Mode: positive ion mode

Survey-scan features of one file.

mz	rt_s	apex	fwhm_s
293.244	945	5.5e2	6
787.494	945	2.8e2	6
585.450	945	2.1e2	5
757.557	948	3.7e2	20
830.511	949	3.0e2	5
829.510	950	6.4e2	6
824.554	950	4.8e2	5
845.484	950	2.0e2	6
756.554	950	7.7e2	21
785.484	951	2.5e2	11
716.565	953	2.7e2	11
639.281	953	2.6e2	7
147.931	954	3.4e2	70
284.292	955	3.1e2	8
773.519	956	3.4e2	6
813.515	956	9.0e2	5
611.467	956	8.7e2	6
637.268	956	3.9e2	5
829.492	956	2.6e2	5
599.410	957	2.2e2	5
601.424	957	2.0e2	5
633.416	957	2.0e2	6
617.421	958	3.9e2	5
600.416	958	2.7e2	5
623.285	958	2.1e3	6
181.121	958	2.6e2	5
591.498	959	3.0e2	13
937.589	959	5.5e2	13
622.277	959	4.7e2	10
932.633	959	3.8e2	13
310.307	960	5.8e2	7
811.501	962	4.8e2	5
609.451	962	3.4e2	5
336.324	969	1.8e2	6
149.931	971	3.2e2	71
101.069	972	5.1e2	61
570.508	972	2.7e2	8
367.334	974	2.6e2	8
716.569	974	2.6e2	4
629.280	976	4.1e2	6
1235.561	976	2.0e2	5
695.286	977	2.2e2	7
1229.570	977	2.0e2	7
609.284	978	1.1e4	5
609.552	978	8.1e3	6
609.866	978	5.1e3	5
610.757	978	5.0e3	5
610.262	978	3.9e3	5
608.184	978	3.6e3	3
612.263	978	2.6e3	4
610.352	978	1.3e3	3
606.846	978	1.0e3	6
612.055	978	8.3e2	5
638.280	978	6.0e2	7
612.753	978	5.5e2	4
689.284	978	4.8e2	7
646.295	978	3.2e2	5
613.254	978	1.8e2	6
1213.575	978	7.9e3	5
1257.565	978	2.9e2	6
664.315	978	2.2e2	6
696.297	978	2.1e2	7
665.317	978	2.1e2	5
680.310	978	2.0e2	6
1212.567	978	1.9e2	6
607.859	979	1.0e4	5
608.845	979	1.0e4	4
606.279	979	6.1e3	7
673.289	979	9.3e2	7
671.275	979	4.9e2	9
648.322	979	2.8e2	6
701.285	979	2.6e2	8
678.293	979	2.1e2	7
639.281	979	3.4e3	7
655.278	979	2.1e3	8
623.289	979	1.4e3	7
622.283	979	9.1e2	7
667.283	979	4.1e2	7
606.521	979	3.1e2	5
694.292	979	3.1e2	7
712.297	979	2.3e2	7
683.283	979	2.1e2	7
713.291	979	1.8e2	4
651.281	980	3.1e3	7
621.276	980	7.2e2	9
657.292	980	6.7e2	7
637.273	980	4.0e2	8
705.278	980	2.1e2	8
687.278	980	1.8e2	6
608.005	981	8.3e3	8
931.540	982	4.8e2	6
585.449	982	1.3e3	5
605.276	982	7.5e2	9
926.586	983	7.2e2	5
744.586	986	1.9e2	6
149.930	987	3.0e2	36
147.931	988	3.2e2	36
700.558	989	2.2e2	6
656.531	990	2.1e2	6
579.260	991	1.9e2	5
612.503	992	1.8e2	5
345.244	996	3.3e2	7
391.277	1000	2.0e3	4
149.022	1000	3.5e2	4
279.156	1000	2.4e2	5
371.312	1002	6.4e2	4
738.514	1013	2.0e2	4
764.530	1016	2.3e3	8
769.488	1016	4.7e2	8
785.462	1016	3.4e2	9
585.444	1017	5.2e3	6
855.404	1017	4.3e2	7
853.405	1017	3.9e2	7
792.562	1017	3.9e2	5
335.255	1018	5.7e2	7
567.439	1018	5.4e2	5
790.548	1018	3.3e2	4
307.223	1019	5.0e2	6
339.340	1020	8.5e2	5
338.331	1021	2.2e3	3
738.477	1022	2.3e2	4
606.284	1024	2.2e2	7
613.482	1028	1.1e3	13
954.617	1029	7.8e2	15
557.601	1030	3.5e2	3
575.611	1030	2.5e2	4
959.575	1030	2.1e2	11
101.068	1030	6.5e2	76
575.615	1030	2.4e2	4
147.931	1037	3.5e2	48
149.931	1038	3.3e2	48
766.548	1046	1.0e3	4
587.467	1046	9.9e2	4
613.481	1050	2.5e3	4
335.256	1050	5.0e2	4
881.438	1050	2.5e2	4
595.472	1050	2.1e2	4
792.564	1050	1.4e3	5
797.520	1050	2.5e2	5
813.495	1050	2.1e2	6
766.517	1051	2.3e2	4
102.126	1056	4.2e2	5
429.370	1063	3.0e2	5
607.291	1063	1.8e2	5
755.548	1068	6.9e2	2
853.456	1068	6.6e2	2
933.530	1068	6.4e2	2
867.435	1068	2.6e2	4
960.572	1069	3.0e3	2
975.544	1069	2.0e3	2
732.561	1069	1.2e3	3
756.552	1069	1.0e3	2
758.565	1069	8.2e2	2
770.518	1069	5.7e2	3
613.480	1069	4.8e2	4
954.613	1069	4.6e2	3
142.991	1069	4.3e2	3
570.506	1069	4.3e2	2
873.437	1069	3.3e2	2
780.552	1069	3.1e2	2
116.957	1069	2.7e2	3
836.485	1069	2.3e2	3
956.609	1069	2.2e2	2
302.894	1069	2.2e2	4
184.982	1069	1.1e3	4
145.954	1069	8.4e2	3
497.246	1069	8.1e2	3
291.886	1069	8.0e2	2
250.860	1069	7.7e2	2
293.881	1069	7.0e2	2
186.979	1069	6.6e2	3
252.856	1069	6.6e2	2
498.246	1069	5.8e2	3
101.966	1069	5.5e2	4
138.979	1069	5.3e2	3
659.362	1069	4.2e2	3
141.985	1069	3.0e2	2
394.734	1069	2.9e2	3
133.977	1069	2.8e2	3
295.881	1069	2.7e2	2
100.962	1069	2.5e2	4
103.961	1069	2.1e2	5
370.796	1069	2.1e2	2
754.551	1069	2.1e2	4
274.899	1069	1.9e2	3
548.209	1069	1.8e2	3
100.506	1070	1.1e3	7
111.017	1070	6.7e2	5
139.986	1070	6.5e2	4
117.960	1070	4.9e2	4
112.017	1070	3.6e2	4
101.508	1070	2.8e2	5
114.960	1070	2.6e2	7
101.011	1070	2.2e2	5
144.982	1070	2.4e2	5
100.013	1070	2.2e2	7
182.962	1071	4.8e2	5
154.968	1071	4.2e2	10
125.966	1071	2.6e2	8
178.992	1071	2.0e2	7
137.965	1071	2.9e2	8
140.953	1072	4.4e2	10
131.931	1073	4.0e2	3
172.957	1073	2.6e2	4
174.956	1073	2.4e2	3
135.928	1073	1.8e2	2
113.958	1078	9.2e2	27
142.963	1078	1.8e2	31
246.860	1080	5.0e2	16
114.964	1080	2.0e2	22
258.881	1081	2.5e2	12
287.887	1082	3.5e2	17
259.859	1082	2.1e2	5
259.856	1085	2.0e2	7
158.961	1086	5.1e2	39
186.960	1089	2.3e2	23
186.965	1102	2.3e2	4
186.969	1119	2.4e2	49
